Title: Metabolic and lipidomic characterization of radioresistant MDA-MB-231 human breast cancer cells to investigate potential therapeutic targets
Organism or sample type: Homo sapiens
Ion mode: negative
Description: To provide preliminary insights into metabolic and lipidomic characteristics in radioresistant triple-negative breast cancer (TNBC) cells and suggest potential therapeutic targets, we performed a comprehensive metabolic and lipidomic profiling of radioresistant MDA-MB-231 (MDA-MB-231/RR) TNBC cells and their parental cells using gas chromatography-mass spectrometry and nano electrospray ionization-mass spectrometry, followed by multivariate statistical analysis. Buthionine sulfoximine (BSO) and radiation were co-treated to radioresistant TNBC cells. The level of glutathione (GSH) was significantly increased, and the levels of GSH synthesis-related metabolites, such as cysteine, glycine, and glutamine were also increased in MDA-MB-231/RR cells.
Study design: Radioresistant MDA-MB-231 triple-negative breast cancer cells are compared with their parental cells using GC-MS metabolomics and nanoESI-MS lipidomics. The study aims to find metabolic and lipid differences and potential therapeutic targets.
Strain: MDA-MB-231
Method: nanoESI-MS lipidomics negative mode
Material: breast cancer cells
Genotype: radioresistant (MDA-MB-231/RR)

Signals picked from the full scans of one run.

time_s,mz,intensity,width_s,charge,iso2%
102,614.2,6.3e3,5,-,-
102,1065.8,6.1e3,7,-,-
102,1087.3,5.6e3,2,1,-
102,609.5,5.5e3,6,-,-
102,1065.6,5.3e3,2,-,-
102,556.6,5.3e3,2,-,-
102,557.0,5.1e3,7,-,-
102,559.4,5.1e3,1,-,-
102,560.1,5.1e3,5,-,-
102,511.1,4.6e3,10,-,-
102,1086.7,4.1e3,3,-,-
102,600.1,4.1e3,6,-,-
102,1039.7,3.9e3,7,-,-
102,634.0,3.6e3,6,-,-
102,654.8,3.5e3,11,-,-
102,1043.5,3.3e3,6,-,-
102,1111.1,3.1e3,2,-,-
102,404.2,3.1e3,5,-,-
102,1059.8,3.0e3,6,-,-
102,1090.8,2.9e3,3,-,-
102,532.7,2.8e3,2,-,-
102,1083.1,2.8e3,2,1,-
102,1081.1,2.8e3,3,1,-
102,613.0,7.1e3,8,-,-
102,557.1,6.5e3,2,-,-
102,789.0,6.4e3,2,-,-
102,783.8,6.2e3,9,-,-
102,805.8,6.1e3,4,-,-
102,1065.8,5.9e3,3,-,-
102,830.8,4.6e3,2,-,-
102,810.4,4.5e3,7,-,-
102,581.9,4.4e3,1,-,-
102,556.3,4.2e3,2,-,-
102,642.1,4.1e3,13,1,-
102,604.9,4.0e3,5,-,-
102,1037.5,3.8e3,4,-,-
102,812.3,3.1e3,5,-,-
102,658.3,2.8e3,4,-,-
102,757.9,6.3e3,1,-,-
102,538.9,5.3e3,4,-,-
102,835.6,4.8e3,8,-,-
102,1062.8,4.2e3,4,1,-
102,1090.2,3.9e3,2,1,-
102,750.6,3.8e3,4,-,-
102,783.1,3.6e3,2,-,-
102,1062.3,3.5e3,12,-,-
102,623.8,3.5e3,5,-,-
102,1094.5,3.1e3,6,-,-
102,643.3,2.9e3,2,-,-
103,539.2,5.4e3,5,-,-
103,831.6,5.1e3,4,-,-
103,598.1,4.0e3,5,-,-
103,810.0,5.5e3,4,1,-
103,579.7,3.9e3,3,-,-
103,575.5,3.3e3,2,-,-
103,580.3,6.1e3,7,-,-
103,1066.6,5.6e3,4,-,-
103,833.6,4.9e3,3,-,-
103,580.8,4.6e3,2,-,-
103,589.2,3.8e3,5,-,-
103,1096.7,2.9e3,7,-,-
103,606.0,4.2e3,5,-,-
103,577.5,4.0e3,4,-,-
103,1088.3,3.3e3,7,-,-
103,805.2,4.6e3,6,-,-
103,1060.3,3.4e3,10,-,-
103,818.2,3.3e3,1,-,-
103,540.4,3.0e3,3,-,-
103,811.2,3.3e3,5,-,-
104,722.6,3.7e3,5,-,-
104,597.9,3.7e3,5,-,-
104,615.1,5.1e3,4,-,-
104,1040.6,4.9e3,7,-,-
104,718.6,5.9e3,5,-,-
104,887.6,4.8e3,4,-,-
104,1014.6,3.2e3,7,-,-
104,773.6,3.0e3,4,-,-
104,776.6,3.3e3,6,-,-
104,656.1,2.8e3,4,-,-
104,1084.7,2.8e3,6,-,-
104,578.4,6.5e3,3,-,-
104,863.7,5.4e3,6,-,-
104,748.0,3.9e3,1,-,-
104,1112.9,3.1e3,3,-,-
104,532.8,2.9e3,2,-,-
104,640.0,4.0e3,9,-,-
104,622.1,3.8e3,4,-,-
104,631.2,3.6e3,1,-,-
104,654.3,3.5e3,2,-,-
104,665.8,2.9e3,1,-,-
104,818.9,2.8e3,1,-,-
104,911.6,2.8e3,7,-,-
104,644.4,2.8e3,2,-,-
104,606.3,6.0e3,7,-,-
104,587.9,5.7e3,7,-,-
104,579.1,4.9e3,7,-,-
104,833.0,4.4e3,8,-,-
104,750.5,4.3e3,4,-,-
104,667.2,4.2e3,5,-,-
104,836.5,3.9e3,3,-,-
104,761.1,6.8e3,11,-,-
104,595.5,5.5e3,1,-,-
104,551.2,4.4e3,8,-,-
104,864.5,4.0e3,4,-,-
104,832.2,3.4e3,2,-,-
104,1070.4,3.3e3,3,-,-
104,816.3,2.8e3,8,-,-
105,568.3,6.0e3,2,-,-
105,582.1,5.7e3,4,-,-
105,558.0,4.1e3,4,-,-
105,551.8,3.5e3,5,-,-
105,628.3,3.5e3,7,-,-
105,1055.3,3.3e3,3,-,-
105,592.2,6.1e3,6,-,-
105,534.7,5.6e3,1,-,-
105,632.1,5.2e3,13,-,-
105,626.1,3.8e3,5,-,-
105,838.7,3.4e3,1,-,-
105,792.4,3.1e3,4,-,-
105,1097.0,2.9e3,2,-,-
105,641.0,2.9e3,4,-,-
105,759.3,6.3e3,5,-,-
105,538.0,5.6e3,8,-,-
105,509.0,4.8e3,4,-,-
105,618.1,4.3e3,4,1,-
105,764.5,3.5e3,7,-,-
105,1044.9,3.0e3,1,-,-
105,865.5,2.9e3,5,-,-
105,637.8,2.8e3,6,-,-
105,588.9,4.1e3,13,-,-
105,883.5,3.3e3,5,-,-
105,593.6,4.3e3,2,-,-
105,633.3,3.8e3,8,-,-
105,404.2,3.3e3,7,-,-
105,1058.9,3.3e3,7,-,-
105,557.5,3.2e3,3,-,-
105,888.6,3.2e3,8,-,-
105,820.5,3.0e3,6,-,-
105,638.0,2.9e3,8,1,-
105,510.6,2.8e3,3,-,-
105,818.4,7.0e3,3,-,-
105,509.1,6.0e3,9,-,-
105,595.7,5.5e3,3,-,-
105,719.6,4.7e3,3,-,-
105,511.3,4.6e3,5,-,-
105,1068.1,4.5e3,3,-,-
105,597.4,4.0e3,19,-,-
105,886.9,4.0e3,1,-,-
105,1090.9,3.1e3,3,-,-
105,888.6,3.1e3,8,-,-
105,846.4,3.1e3,4,-,-
105,838.4,3.0e3,3,-,-
105,1058.9,2.9e3,7,-,-
105,590.4,4.5e3,3,-,-
105,579.7,3.5e3,2,-,-
106,886.6,5.5e3,6,-,-
106,1069.6,5.3e3,2,1,-
106,833.4,5.0e3,3,-,-
106,640.1,4.5e3,4,-,-
106,804.6,3.3e3,7,-,-
106,658.4,3.3e3,2,-,-
106,837.4,3.2e3,6,-,-
106,1089.4,2.9e3,11,-,-
106,636.5,2.9e3,6,-,-
106,777.5,2.9e3,6,-,-
106,763.4,2.8e3,3,-,-
106,566.5,6.6e3,2,-,-
106,748.6,5.2e3,4,-,-
106,587.6,4.9e3,9,-,-
106,834.8,4.8e3,6,-,-
106,1042.6,3.9e3,4,-,-
106,804.6,3.6e3,2,-,-
106,658.9,3.0e3,5,-,-
106,806.3,5.3e3,4,-,-
106,556.8,4.6e3,2,-,-
106,559.8,4.5e3,6,-,-
106,577.5,4.5e3,2,-,-
106,1038.5,4.3e3,6,-,-
106,605.0,3.7e3,6,-,-
106,617.6,3.5e3,6,-,-
106,1038.7,3.4e3,1,-,-
106,532.8,3.3e3,1,-,-
106,1111.9,3.2e3,3,-,-
106,654.1,3.0e3,1,-,-
106,809.2,6.4e3,5,-,-
106,1064.7,5.9e3,6,-,-
106,559.6,4.5e3,2,-,-
106,534.2,4.1e3,5,-,-
106,641.9,3.6e3,2,-,-
106,1089.8,3.4e3,1,-,-
106,551.7,2.8e3,4,-,-
106,560.7,6.1e3,4,-,-
106,1060.8,4.2e3,8,-,-
106,744.5,3.6e3,5,-,-
106,1058.4,3.4e3,1,-,-
106,1042.8,3.0e3,1,-,-
106,570.3,2.8e3,3,-,-
106,579.1,4.6e3,10,-,-
106,597.5,4.3e3,1,-,-
106,641.0,4.2e3,3,-,-
